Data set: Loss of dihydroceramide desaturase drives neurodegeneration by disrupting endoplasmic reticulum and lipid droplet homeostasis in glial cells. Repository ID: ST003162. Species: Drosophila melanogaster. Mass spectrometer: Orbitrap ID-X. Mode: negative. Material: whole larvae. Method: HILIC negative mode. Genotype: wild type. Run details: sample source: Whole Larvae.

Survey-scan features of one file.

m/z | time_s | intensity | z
151.026 | 196 | 1.3e6 | -
89.025 | 197 | 2.8e5 | -
93.010 | 198 | 3.1e5 | -
151.026 | 199 | 2.0e6 | -
151.026 | 202 | 2.2e6 | 1
226.997 | 202 | 5.8e5 | -
94.981 | 202 | 3.9e5 | -
164.072 | 202 | 2.5e6 | -
164.072 | 205 | 2.6e6 | 1
151.026 | 205 | 2.0e6 | -
94.981 | 205 | 3.7e5 | -
93.010 | 205 | 3.1e5 | -
228.994 | 209 | 2.5e5 | -
226.997 | 212 | 7.6e5 | -
151.026 | 213 | 1.3e6 | -
89.024 | 217 | 2.3e5 | -
93.009 | 220 | 3.4e5 | -
130.087 | 222 | 6.5e5 | -
226.997 | 222 | 1.3e6 | -
228.994 | 223 | 4.1e5 | 1
94.981 | 223 | 3.4e5 | -
128.035 | 223 | 2.7e5 | -
89.024 | 224 | 2.5e5 | -
93.010 | 225 | 3.3e5 | -
151.026 | 225 | 2.1e5 | -
93.009 | 226 | 3.7e5 | -
228.994 | 227 | 3.3e5 | -
89.024 | 227 | 2.4e5 | -
178.051 | 227 | 2.1e5 | -
267.074 | 229 | 8.9e6 | 1
130.087 | 229 | 2.5e6 | -
303.050 | 229 | 1.9e6 | 1
202.079 | 229 | 2.9e5 | -
571.132 | 229 | 2.1e5 | 1
130.087 | 231 | 2.7e6 | 1
94.981 | 231 | 3.1e5 | -
128.035 | 231 | 3.0e5 | -
215.033 | 235 | 3.8e5 | 1
96.970 | 239 | 2.6e5 | -
93.010 | 242 | 2.7e5 | -
96.970 | 242 | 2.4e5 | -
128.035 | 243 | 3.1e5 | -
173.009 | 244 | 4.0e5 | 1
89.024 | 244 | 2.1e5 | -
179.056 | 245 | 8.1e5 | 1
96.970 | 245 | 2.7e5 | -
205.083 | 245 | 2.1e5 | 1
128.035 | 246 | 3.2e5 | -
178.051 | 246 | 2.1e5 | -
94.981 | 247 | 5.3e5 | -
130.087 | 247 | 2.6e6 | 1
130.087 | 248 | 2.8e6 | 1
128.035 | 248 | 2.6e5 | -
89.024 | 248 | 2.3e5 | -
94.981 | 251 | 6.9e5 | -
93.010 | 251 | 3.4e5 | -
130.087 | 251 | 1.9e6 | -
290.088 | 251 | 2.3e5 | 1
89.025 | 252 | 2.4e5 | -
148.044 | 255 | 9.6e5 | 1
148.044 | 256 | 1.0e6 | -
128.035 | 256 | 2.5e5 | -
167.021 | 258 | 5.1e7 | 1
335.049 | 258 | 9.4e6 | 1
168.018 | 258 | 7.3e5 | 1
124.015 | 259 | 5.8e5 | 1
130.087 | 260 | 4.2e5 | -
167.024 | 261 | 2.8e5 | 1
167.017 | 262 | 2.9e5 | -
94.981 | 262 | 7.1e5 | -
93.010 | 263 | 3.1e5 | -
195.051 | 264 | 9.0e5 | -
94.981 | 265 | 6.8e5 | -
203.083 | 267 | 2.3e6 | 1
94.981 | 267 | 7.4e5 | -
89.025 | 268 | 2.3e5 | -
128.035 | 268 | 2.1e5 | -
245.043 | 269 | 1.1e6 | 1
93.009 | 269 | 3.7e5 | -
94.981 | 272 | 7.8e5 | -
116.072 | 272 | 5.9e5 | -
93.009 | 273 | 3.5e5 | -
94.981 | 274 | 6.9e5 | -
175.025 | 276 | 3.4e6 | -
116.072 | 276 | 2.3e6 | 1
116.072 | 278 | 2.3e6 | 1
175.025 | 279 | 4.1e6 | 1
114.056 | 279 | 2.7e6 | -
114.056 | 280 | 5.4e6 | -
176.028 | 281 | 2.0e5 | -
114.056 | 282 | 9.0e6 | -
94.981 | 283 | 4.0e5 | -
114.056 | 284 | 1.0e7 | -
114.056 | 285 | 1.1e7 | 1
94.981 | 285 | 4.6e5 | -
113.024 | 286 | 2.0e5 | -
195.051 | 287 | 3.0e5 | -
94.981 | 287 | 5.1e5 | -
367.105 | 287 | 4.3e5 | 1
89.024 | 287 | 2.7e5 | -
